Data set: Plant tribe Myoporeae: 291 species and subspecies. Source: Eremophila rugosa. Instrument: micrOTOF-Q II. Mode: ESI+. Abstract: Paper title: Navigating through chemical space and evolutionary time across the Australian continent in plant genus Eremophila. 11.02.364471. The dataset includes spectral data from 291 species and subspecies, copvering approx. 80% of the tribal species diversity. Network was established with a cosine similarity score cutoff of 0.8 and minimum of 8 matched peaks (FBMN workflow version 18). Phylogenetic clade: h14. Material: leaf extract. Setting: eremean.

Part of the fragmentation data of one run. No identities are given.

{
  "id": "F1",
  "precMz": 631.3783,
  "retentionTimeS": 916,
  "data": [[315.1964, 100], [317.2109, 48], [316.2002, 36], [243.1395, 18], [299.1991, 16], [187.0750, 15], [175.0758, 14], [189.0910, 13], [203.1079, 6], [318.2160, 6]]
}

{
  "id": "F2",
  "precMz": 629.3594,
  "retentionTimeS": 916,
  "data": [[315.1947, 100], [316.1994, 16], [317.2085, 13]]
}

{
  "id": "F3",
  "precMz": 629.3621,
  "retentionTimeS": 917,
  "data": [[315.1954, 100], [316.1978, 21], [317.2100, 15]]
}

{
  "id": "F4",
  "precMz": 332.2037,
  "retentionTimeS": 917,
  "data": [[315.1971, 100], [205.0850, 40], [316.1962, 31], [259.1306, 24], [245.1190, 15], [109.0994, 11], [241.1221, 11], [161.0959, 9], [206.0889, 9], [215.1465, 9], [69.0690, 7], [203.0689, 7], [159.0793, 6], [260.1324, 6], [207.1000, 6], [243.1375, 6], [247.1332, 5], [189.0919, 5], [191.0708, 5], [219.1102, 4], [173.0955, 4]]
}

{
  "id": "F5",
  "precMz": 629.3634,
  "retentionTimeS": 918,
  "data": [[315.1949, 100], [316.1992, 18], [317.2083, 15]]
}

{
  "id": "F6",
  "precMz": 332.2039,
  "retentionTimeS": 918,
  "data": [[315.1953, 100], [205.0849, 40], [316.1977, 28], [259.1324, 23], [161.0932, 12], [245.1185, 10], [203.0688, 9], [215.1451, 9], [241.1249, 9], [159.0805, 8], [191.0692, 8], [206.0904, 7], [109.1018, 6], [69.0694, 6], [201.1256, 5], [219.0999, 5], [243.1434, 4]]
}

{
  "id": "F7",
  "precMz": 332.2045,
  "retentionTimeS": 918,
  "data": [[315.1948, 100], [205.0840, 37], [316.1954, 21], [259.1418, 11], [245.1199, 9], [191.0710, 7], [215.1399, 7], [206.0944, 6], [161.0967, 6], [243.1320, 6], [187.0760, 6], [203.0689, 6], [241.1390, 5], [217.0804, 4], [159.0814, 4], [269.1952, 4], [109.1034, 4]]
}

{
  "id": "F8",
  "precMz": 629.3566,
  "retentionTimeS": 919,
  "data": [[315.1947, 100], [316.1991, 17], [317.2087, 14]]
}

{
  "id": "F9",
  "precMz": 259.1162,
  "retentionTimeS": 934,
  "data": [[241.1203, 100], [159.0808, 53], [203.0696, 41], [213.1283, 34], [173.1019, 34], [199.0799, 24], [145.0650, 24], [215.1424, 23], [171.0805, 21], [189.0525, 21], [242.1221, 16], [217.0893, 16], [157.0640, 16], [158.0716, 15], [145.0952, 13], [160.0866, 13], [198.1054, 12], [185.0941, 12], [143.0816, 12], [172.0833, 11], [169.0814, 10], [185.0681, 10], [214.1271, 10], [141.0687, 9], [129.0690, 8], [155.0814, 8], [157.1011, 7], [131.0891, 7], [188.1102, 7], [146.0656, 6], [191.0674, 6], [195.1183, 6], [144.0562, 6], [187.1086, 6], [200.0785, 6], [161.1033, 5]]
}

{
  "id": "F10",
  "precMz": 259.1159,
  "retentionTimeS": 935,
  "data": [[241.1222, 100], [213.1272, 54], [173.0971, 50], [159.0802, 47], [171.0791, 31], [203.0700, 30], [217.0861, 28], [242.1222, 27], [145.0609, 24], [199.0756, 20], [215.1435, 15], [185.0610, 14], [144.0564, 13], [145.0880, 13], [131.0856, 12], [172.0844, 12], [160.0856, 12], [157.0630, 12], [198.1012, 10], [158.0686, 10], [143.0836, 9], [197.1374, 9], [174.1098, 9], [189.0557, 9], [129.0654, 7], [185.1013, 7], [214.1339, 7], [131.0476, 7], [69.0711, 7], [141.0698, 6], [169.0696, 5], [184.0884, 5], [187.1095, 5], [179.0948, 4], [200.1304, 4], [231.1173, 4]]
}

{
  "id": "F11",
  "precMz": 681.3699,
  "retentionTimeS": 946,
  "data": [[297.1843, 100], [259.1327, 92], [315.1963, 56], [313.1778, 48], [331.1903, 32], [269.1905, 28], [316.1938, 24], [298.1876, 24], [205.0879, 19], [314.1822, 16], [191.0674, 16], [260.1414, 14], [645.3788, 12], [273.1493, 12], [285.1830, 11], [333.2008, 10], [241.1207, 9], [295.1809, 9], [332.1823, 8], [349.2068, 8], [271.1405, 7], [350.1922, 6], [611.3690, 6], [231.1054, 6], [299.1588, 6], [350.2296, 5], [219.1040, 5], [628.3717, 5], [291.1648, 5], [349.2591, 5], [242.1271, 5], [609.3458, 5], [313.2938, 4], [329.1845, 4], [663.4481, 4], [227.1382, 4]]
}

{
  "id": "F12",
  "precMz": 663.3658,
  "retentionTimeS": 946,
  "data": [[297.1838, 100], [259.1344, 97], [315.1941, 85], [313.1791, 64], [331.1950, 36], [298.1880, 32], [316.1953, 25], [273.1471, 21], [285.1740, 17], [269.1913, 17], [205.0817, 17], [109.1033, 14], [239.1055, 13], [260.1384, 13], [647.3686, 12], [241.1189, 12], [257.1172, 11], [271.1346, 11], [627.3562, 11], [314.1775, 10], [245.1129, 10], [203.1018, 9], [215.1303, 9], [609.3799, 8], [299.1718, 8], [645.3713, 8], [291.1635, 8], [349.1973, 8], [647.4252, 8], [300.1916, 7], [295.1693, 7], [269.2357, 7], [206.0873, 7], [270.2021, 7], [645.4812, 7], [219.0915, 7]]
}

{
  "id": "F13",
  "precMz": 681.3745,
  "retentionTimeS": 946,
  "data": [[297.1828, 100], [259.1325, 89], [315.1952, 50], [313.1772, 45], [331.1919, 32], [298.1881, 25], [205.0870, 18], [269.1922, 14], [332.1938, 12], [273.1537, 11], [260.1364, 10], [285.1814, 10], [314.1828, 8], [645.3926, 8], [316.1964, 8], [646.3680, 7], [241.1148, 7], [333.2119, 7], [349.2010, 6], [271.1329, 6], [291.1554, 6], [295.1634, 6], [627.3721, 5], [191.0671, 5], [301.1845, 5], [299.2157, 5]]
}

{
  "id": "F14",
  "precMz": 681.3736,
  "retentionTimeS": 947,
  "data": [[297.1850, 100], [259.1329, 82], [315.1987, 56], [313.1765, 47], [331.1935, 33], [298.1872, 21], [269.1906, 15], [205.0864, 14], [316.1978, 13], [285.1868, 11], [314.1845, 11], [260.1328, 11], [271.1296, 11], [273.1501, 11], [645.3596, 10], [241.1199, 8], [332.1907, 8], [349.1988, 6], [191.0729, 6], [663.4001, 5], [270.1955, 5], [299.1887, 5], [646.3959, 5], [295.1653, 5], [215.1421, 4], [333.1959, 4], [301.1832, 4]]
}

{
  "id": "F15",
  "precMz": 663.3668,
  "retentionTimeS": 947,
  "data": [[297.1857, 100], [259.1322, 92], [313.1789, 63], [315.1955, 61], [331.1895, 30], [298.1883, 23], [109.1037, 22], [260.1427, 21], [205.0871, 21], [273.1473, 18], [241.1216, 18], [269.2006, 16], [316.2075, 15], [271.1337, 12], [314.1788, 12], [191.0683, 12], [645.3805, 11], [219.1007, 10], [285.1795, 9], [215.1396, 8], [217.0849, 6], [229.1591, 6], [301.1720, 6], [337.2795, 6], [627.3623, 6], [297.2961, 5], [589.3153, 5], [203.0715, 5], [332.1818, 5], [247.1267, 5], [267.1642, 5], [286.2014, 5], [187.0697, 5], [333.1891, 5], [593.3722, 5], [611.3417, 5]]
}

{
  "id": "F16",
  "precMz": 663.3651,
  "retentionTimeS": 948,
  "data": [[297.1841, 100], [259.1318, 77], [315.1955, 57], [313.1797, 37], [331.1880, 31], [205.0858, 27], [298.1850, 27], [260.1351, 19], [109.1024, 18], [316.2005, 14], [241.1245, 12], [285.1837, 11], [269.1870, 10], [273.1412, 9], [314.1822, 9], [645.3740, 8], [271.1388, 8], [191.0681, 7], [332.2006, 7], [297.2694, 7], [274.1599, 6], [349.1992, 6], [227.1462, 5], [229.1199, 5], [295.1781, 5], [296.1924, 5], [219.0925, 5], [187.0685, 4], [295.2201, 4], [299.1876, 4], [580.2184, 4], [611.3758, 4], [647.3701, 4], [627.3763, 4], [270.1918, 4], [257.1167, 4]]
}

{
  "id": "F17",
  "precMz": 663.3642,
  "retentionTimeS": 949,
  "data": [[297.1848, 100], [259.1316, 95], [315.1921, 67], [313.1800, 51], [331.1882, 39], [298.1857, 23], [205.0862, 20], [241.1209, 18], [316.1977, 15], [285.1857, 14], [314.1797, 13], [109.1007, 13], [260.1375, 13], [273.1477, 11], [271.1296, 10], [269.1888, 10], [191.0725, 10], [219.1039, 7], [286.1999, 7], [645.4291, 7], [203.0931, 7], [255.1686, 6], [315.2882, 6], [629.3729, 6], [291.1554, 6], [646.4067, 6], [272.1310, 5], [239.1384, 5], [257.1897, 5], [299.1900, 5], [301.1874, 5], [583.3831, 5], [383.6601, 5], [213.0894, 4], [629.4391, 4], [270.2016, 4]]
}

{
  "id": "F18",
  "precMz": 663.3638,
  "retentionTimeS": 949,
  "data": [[297.1843, 100], [259.1324, 95], [315.1954, 48], [331.1897, 41], [313.1800, 31], [298.1907, 19], [205.0835, 17], [260.1354, 16], [316.2032, 13], [206.0889, 13], [349.2018, 11], [269.1881, 11], [271.1336, 10], [241.1241, 9], [314.1810, 9], [109.1017, 8], [203.1046, 8], [645.3740, 8], [285.1869, 8], [273.1486, 7], [245.1225, 7], [332.1886, 7], [241.1580, 6], [257.1104, 6], [316.2483, 6], [428.3676, 6], [583.3789, 5], [317.2472, 5], [629.3436, 5], [412.2434, 5], [231.1382, 4], [295.1625, 4], [303.1845, 4], [627.3970, 4], [628.4242, 4], [272.1331, 4]]
}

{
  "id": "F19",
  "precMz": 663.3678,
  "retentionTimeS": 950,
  "data": [[297.1865, 100], [315.1972, 63], [259.1313, 59], [313.1806, 48], [331.1938, 20], [260.1307, 18], [205.0863, 15], [269.1889, 13], [298.1878, 12], [285.1934, 11], [241.1235, 11], [296.0117, 10], [314.1801, 9], [273.1445, 9], [109.1006, 8], [191.0712, 8], [245.1160, 8], [645.3705, 7], [203.0682, 7], [271.1358, 7], [332.1853, 7], [301.1756, 6], [161.0991, 5], [205.1304, 5], [316.1903, 5], [175.1162, 5], [349.2019, 5], [629.3737, 5], [191.1010, 5], [287.2195, 4], [627.3709, 4]]
}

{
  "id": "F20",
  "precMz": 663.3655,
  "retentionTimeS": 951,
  "data": [[259.1339, 100], [297.1841, 98], [315.1932, 47], [313.1782, 35], [298.1861, 26], [331.1931, 17], [205.0862, 17], [109.1009, 16], [271.1306, 15], [645.3675, 14], [192.0776, 12], [273.1497, 11], [316.1967, 11], [269.1887, 10], [314.1917, 10], [191.0717, 9], [257.1238, 9], [285.1818, 9], [241.1250, 8], [189.1232, 8], [593.3541, 8], [332.2011, 7], [217.0849, 7], [627.3516, 7], [609.3692, 7], [260.1345, 7], [315.3126, 6], [317.2102, 6], [283.2830, 6], [329.1916, 6], [298.2946, 6], [331.2538, 5], [187.1504, 5], [242.1242, 5], [299.1796, 5], [83.0821, 5]]
}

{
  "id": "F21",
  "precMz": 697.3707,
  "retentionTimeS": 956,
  "data": [[313.1807, 100], [331.1882, 62], [297.1819, 22], [314.1810, 19], [273.1497, 17], [285.1873, 12], [332.1968, 11], [661.3602, 11], [537.2422, 9], [291.1467, 8], [315.1851, 8], [205.0890, 7], [643.3592, 7], [221.0808, 7], [207.0673, 7], [269.1881, 7], [295.1910, 6], [662.3727, 6], [298.1838, 6], [331.2831, 5], [349.2306, 5], [189.0546, 5], [263.1662, 4], [275.1684, 4], [347.2153, 4]]
}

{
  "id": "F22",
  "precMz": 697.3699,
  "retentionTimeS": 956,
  "data": [[313.1771, 100], [331.1918, 51], [314.1852, 22], [273.1468, 14], [297.1868, 13], [332.1921, 13], [285.1832, 11], [189.0557, 10], [207.0639, 9], [661.3608, 9], [537.2420, 9], [271.1320, 7], [259.1261, 6], [315.1933, 6], [269.1916, 6], [643.3350, 5], [291.1580, 5], [205.0883, 5], [519.2362, 5], [257.1170, 4]]
}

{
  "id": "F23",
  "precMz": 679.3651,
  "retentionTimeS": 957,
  "data": [[297.1836, 100], [313.1799, 50], [331.1878, 37], [259.1445, 15], [298.1926, 12], [315.2258, 12], [661.3824, 11], [315.1911, 11], [314.1848, 11], [241.1242, 9], [271.1264, 8], [285.1930, 8], [645.4199, 8], [645.3788, 7], [662.3753, 6], [205.1087, 6], [257.2140, 6], [228.1516, 6], [273.1451, 6], [349.2039, 5], [257.1258, 5], [663.3464, 5], [260.1386, 5], [663.4151, 4], [217.1240, 4], [245.1169, 4], [301.1776, 4], [207.0460, 4], [537.4287, 4], [609.4201, 4]]
}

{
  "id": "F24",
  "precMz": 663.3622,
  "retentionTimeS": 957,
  "data": [[297.1858, 100], [298.1882, 28], [313.1758, 27], [241.1226, 22], [315.1950, 20], [645.3669, 16], [259.1322, 14], [331.1872, 12], [187.0728, 11], [646.3958, 9], [299.1857, 8], [269.1935, 8], [205.0852, 7], [271.1394, 7], [626.3923, 5], [314.1816, 5], [213.1264, 5], [239.1045, 5], [316.1931, 4], [227.1430, 4]]
}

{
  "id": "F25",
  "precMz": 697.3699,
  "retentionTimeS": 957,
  "data": [[313.1806, 100], [331.1892, 47], [314.1843, 23], [273.1500, 18], [332.1954, 16], [207.0676, 16], [661.3701, 11], [269.1893, 10], [285.1873, 9], [205.0865, 8], [349.1936, 7], [537.2510, 6], [221.0837, 6], [662.3768, 5], [257.1194, 5], [271.1321, 5], [291.1636, 5], [519.2417, 4], [274.1553, 4], [259.1353, 4], [297.1820, 4]]
}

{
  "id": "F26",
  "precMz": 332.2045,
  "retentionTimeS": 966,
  "data": [[187.1106, 100], [171.1185, 26], [159.1176, 15], [188.1125, 15], [297.1828, 14], [199.1090, 14], [143.0886, 14], [173.0979, 12], [159.0740, 12], [185.1307, 10], [171.0843, 10], [131.0848, 9], [145.0639, 8], [200.1092, 8], [213.1548, 7], [157.1001, 7], [145.1013, 6], [109.0991, 6], [71.0583, 6], [160.1194, 5], [251.1787, 5], [172.1124, 5]]
}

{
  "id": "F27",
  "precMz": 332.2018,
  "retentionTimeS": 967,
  "data": [[187.1113, 100], [171.1188, 25], [173.0973, 21], [145.0986, 17], [159.1140, 17], [143.0833, 16], [188.1105, 16], [185.1246, 12], [199.1115, 11], [109.1007, 11], [145.0635, 10], [159.0815, 8], [174.0965, 7], [97.0629, 7], [129.0698, 7], [131.0914, 6], [269.2099, 6], [211.1830, 6], [195.1216, 5], [157.0638, 5], [181.1064, 5], [162.0918, 5], [279.1842, 5], [315.2117, 5]]
}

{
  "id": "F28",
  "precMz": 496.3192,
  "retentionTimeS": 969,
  "data": [[184.0731, 100], [104.1063, 63], [478.3293, 13], [185.0801, 11], [478.4018, 7], [187.0797, 7], [203.0708, 6], [313.0976, 5], [105.1168, 5]]
}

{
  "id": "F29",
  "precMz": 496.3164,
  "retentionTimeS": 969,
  "data": [[184.0728, 100], [104.1075, 64], [478.3236, 7], [258.1075, 7], [185.0800, 6], [459.2093, 5], [313.2659, 4]]
}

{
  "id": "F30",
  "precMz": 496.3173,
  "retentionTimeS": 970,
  "data": [[184.0721, 100], [104.1066, 77], [478.3254, 9], [313.2726, 9], [86.0973, 8], [185.0714, 5], [448.2807, 4], [105.1056, 4]]
}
